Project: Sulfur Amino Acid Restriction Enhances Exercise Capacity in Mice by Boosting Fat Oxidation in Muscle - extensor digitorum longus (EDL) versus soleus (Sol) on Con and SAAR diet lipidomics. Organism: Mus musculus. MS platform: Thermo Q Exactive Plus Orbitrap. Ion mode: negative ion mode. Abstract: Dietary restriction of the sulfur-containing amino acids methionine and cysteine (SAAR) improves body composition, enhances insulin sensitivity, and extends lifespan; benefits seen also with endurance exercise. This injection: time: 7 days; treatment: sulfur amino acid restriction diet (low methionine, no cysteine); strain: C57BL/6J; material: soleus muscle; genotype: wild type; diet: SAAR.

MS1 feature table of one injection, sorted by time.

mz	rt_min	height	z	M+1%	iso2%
415.211	7.31	2.1e5	-	-	-
661.383	7.31	1.5e5	-	-	-
273.207	7.31	1.5e5	-	-	-
277.145	7.33	8.6e5	1	19	-
454.317	7.33	4.3e5	-	-	-
419.243	7.33	3.1e5	-	-	-
437.291	7.33	2.6e5	-	-	-
539.359	7.33	2.3e5	-	-	-
428.311	7.33	2.0e5	-	-	-
465.286	7.33	1.7e5	-	-	-
559.348	7.33	1.3e5	-	-	-
279.162	7.36	1.2e6	1	16	-
343.192	7.36	5.0e5	-	-	-
305.176	7.36	4.5e5	-	-	-
379.109	7.36	3.1e5	-	-	-
617.356	7.36	2.3e5	-	-	-
701.333	7.36	2.2e5	-	-	-
407.244	7.36	2.1e5	-	-	-
381.106	7.36	2.0e5	-	-	-
557.370	7.36	1.7e5	-	-	-
498.081	7.36	1.6e5	-	-	-
275.202	7.36	1.5e5	-	-	-
345.207	7.38	1.1e6	1	26	-
485.279	7.38	4.7e5	-	-	-
403.153	7.38	4.1e5	-	-	-
529.305	7.38	4.1e5	-	-	-
573.328	7.38	3.6e5	-	-	-
451.307	7.38	2.1e5	-	-	-
450.359	7.38	1.9e5	-	-	-
537.343	7.38	1.4e5	-	-	-
595.386	7.38	1.3e5	-	-	-
413.291	7.40	1.1e6	1	25	-
357.265	7.40	1.0e6	1	21	-
343.213	7.40	8.0e5	1	18	-
441.253	7.40	6.3e5	1	21	-
485.349	7.40	3.2e5	-	-	-
415.307	7.40	3.0e5	-	-	-
245.095	7.40	2.8e5	-	-	-
489.249	7.40	2.4e5	-	-	-
492.034	7.40	2.3e5	-	-	-
413.196	7.40	1.7e5	-	-	-
326.307	7.40	1.6e5	-	-	-
361.215	7.40	1.5e5	-	-	-
389.247	7.40	1.5e5	-	-	-
243.175	7.40	1.5e5	-	-	-
463.255	7.40	1.4e5	-	-	-
585.364	7.40	1.3e5	-	-	-
397.227	7.43	8.7e5	1	21	-
430.317	7.43	7.2e5	1	26	-
393.172	7.43	3.9e5	-	-	-
513.344	7.43	3.6e5	-	-	-
327.161	7.43	3.3e5	-	-	-
386.328	7.43	3.0e5	-	-	-
407.281	7.43	2.5e5	-	-	-
339.245	7.43	2.4e5	-	-	-
370.296	7.43	2.4e5	-	-	-
234.126	7.43	2.0e5	-	-	-
583.385	7.43	2.0e5	-	-	-
494.031	7.43	1.9e5	-	-	-
487.329	7.43	1.8e5	-	-	-
287.202	7.43	1.7e5	-	-	-
500.077	7.43	1.6e5	-	-	-
350.242	7.43	1.5e5	-	-	-
571.386	7.43	1.4e5	-	-	-
503.229	7.43	1.4e5	-	-	-
219.139	7.43	1.4e5	-	-	-
369.127	7.43	1.3e5	-	-	-
473.218	7.43	1.3e5	-	-	-
297.048	7.43	1.3e5	-	-	-
427.307	7.45	7.2e5	-	-	-
251.129	7.45	7.0e5	-	-	-
401.231	7.45	2.6e5	-	-	-
293.162	7.45	2.4e5	-	-	-
512.319	7.45	1.6e5	-	-	-
515.359	7.45	1.6e5	-	-	-
433.237	7.45	1.6e5	-	-	-
335.026	7.45	1.5e5	-	-	-
267.233	7.45	1.5e5	-	-	-
441.322	7.47	7.1e5	1	25	-
459.231	7.47	4.5e5	1	37	-
498.343	7.47	2.6e5	-	-	-
569.370	7.47	1.7e5	-	-	-
254.148	7.47	1.5e5	-	-	-
585.401	7.47	1.5e5	-	-	-
343.285	7.47	1.4e5	-	-	-
329.176	7.49	1.1e6	1	21	-
409.296	7.49	6.8e5	1	34	-
232.111	7.49	5.3e5	-	-	-
341.212	7.49	4.2e5	-	-	-
391.286	7.49	3.0e5	-	-	-
761.393	7.49	2.9e5	1	46	-
283.171	7.49	2.8e5	-	-	-
343.155	7.49	2.8e5	-	-	-
468.342	7.49	1.4e5	-	-	-
415.166	7.49	1.4e5	-	-	-
337.166	7.52	4.4e5	-	-	-
273.150	7.52	4.0e5	-	-	-
233.119	7.52	3.8e5	-	-	-
232.098	7.52	2.8e5	-	-	-
434.144	7.52	2.7e5	-	-	-
205.123	7.52	2.1e5	-	-	-
368.253	7.52	1.5e5	-	-	-
223.134	7.54	8.7e5	-	-	-
483.333	7.54	7.1e5	1	31	-
527.359	7.54	2.8e5	-	-	-
451.270	7.54	2.1e5	-	-	-
223.171	7.54	1.7e5	-	-	-
231.139	7.56	1.0e6	1	18	-
215.165	7.56	7.9e5	-	-	-
480.333	7.56	3.0e5	-	-	-
446.276	7.56	2.3e5	-	-	-
429.322	7.56	1.9e5	-	-	-
403.225	7.56	1.7e5	-	-	-
433.141	7.59	1.0e6	-	-	-
301.218	7.59	9.8e5	1	26	-
277.217	7.59	9.4e5	1	18	-
297.127	7.59	6.4e5	-	-	-
475.262	7.59	6.1e5	1	28	-
265.181	7.59	6.0e5	-	-	-
281.212	7.59	5.9e5	1	19	-
439.307	7.59	5.8e5	-	-	-
474.344	7.59	4.8e5	1	25	-
504.334	7.59	4.1e5	1	34	-
423.312	7.59	3.7e5	1	32	-
337.185	7.59	2.9e5	-	-	-
419.257	7.59	2.4e5	-	-	-
319.156	7.59	2.3e5	-	-	-
299.123	7.59	2.0e5	-	-	-
263.950	7.59	2.0e5	-	-	-
337.135	7.59	1.9e5	-	-	-
255.176	7.59	1.9e5	-	-	-
459.289	7.59	1.8e5	-	-	-
203.108	7.59	1.8e5	-	-	-
222.077	7.59	1.7e5	-	-	-
347.199	7.59	1.5e5	-	-	-
359.223	7.59	1.5e5	-	-	-
382.268	7.59	1.3e5	-	-	-
229.181	7.61	6.7e5	-	-	-
467.338	7.61	4.6e5	-	-	-
287.166	7.61	3.9e5	-	-	-
412.344	7.61	3.6e5	-	-	-
221.191	7.61	3.5e5	-	-	-
303.161	7.61	3.3e5	-	-	-
465.182	7.61	2.6e5	-	-	-
492.201	7.61	2.5e5	-	-	-
465.322	7.61	2.5e5	-	-	-
357.208	7.61	2.2e5	-	-	-
352.322	7.61	2.1e5	-	-	-
503.315	7.61	1.8e5	-	-	-
367.168	7.61	1.8e5	-	-	-
211.053	7.61	1.6e5	-	-	-
398.218	7.61	1.6e5	-	-	-
467.179	7.61	1.4e5	-	-	-
661.415	7.61	1.4e5	-	-	-
717.386	7.61	1.3e5	-	-	-
315.254	7.63	9.1e5	1	22	-
351.254	7.63	4.5e5	1	29	-
396.312	7.63	4.1e5	-	-	-
453.322	7.63	3.9e5	-	-	-
538.336	7.63	3.7e5	-	-	-
289.181	7.63	2.8e5	-	-	-
347.223	7.63	2.3e5	-	-	-
363.218	7.63	2.1e5	-	-	-
278.148	7.63	1.7e5	-	-	-
245.155	7.63	1.6e5	-	-	-
447.289	7.63	1.6e5	-	-	-
433.273	7.63	1.5e5	-	-	-
461.269	7.63	1.3e5	-	-	-
397.296	7.66	1.0e6	1	24	-
301.145	7.66	6.8e5	1	19	-
270.208	7.66	5.9e5	-	-	-
285.186	7.66	2.3e5	-	-	-
405.265	7.66	1.4e5	-	-	-
315.161	7.68	9.1e5	1	23	-
429.334	7.68	8.5e5	1	21	-
407.188	7.68	4.9e5	1	24	-
241.217	7.68	2.8e5	-	-	-
397.200	7.68	2.3e5	-	-	-
433.215	7.68	2.2e5	-	-	-
544.351	7.68	1.3e5	-	-	-
287.223	7.70	9.0e5	1	21	-
393.229	7.70	8.0e5	1	25	-
497.349	7.70	4.3e5	-	-	-
354.273	7.70	4.0e5	-	-	-
429.205	7.70	3.3e5	-	-	-
509.349	7.70	2.1e5	-	-	-
526.315	7.70	2.0e5	-	-	-
600.331	7.70	1.4e5	-	-	-
557.406	7.70	1.4e5	-	-	-
219.139	7.70	1.3e5	-	-	-
323.187	7.73	1.2e6	1	21	-
220.147	7.73	9.1e5	-	-	-
496.064	7.73	7.0e5	1	26	105
231.175	7.73	3.9e5	-	-	-
207.103	7.73	3.8e5	-	-	-
541.375	7.73	3.0e5	-	-	-
500.058	7.73	2.0e5	-	-	-
435.148	7.73	1.6e5	-	-	-
548.360	7.73	1.6e5	-	-	-
383.143	7.73	1.5e5	-	-	-
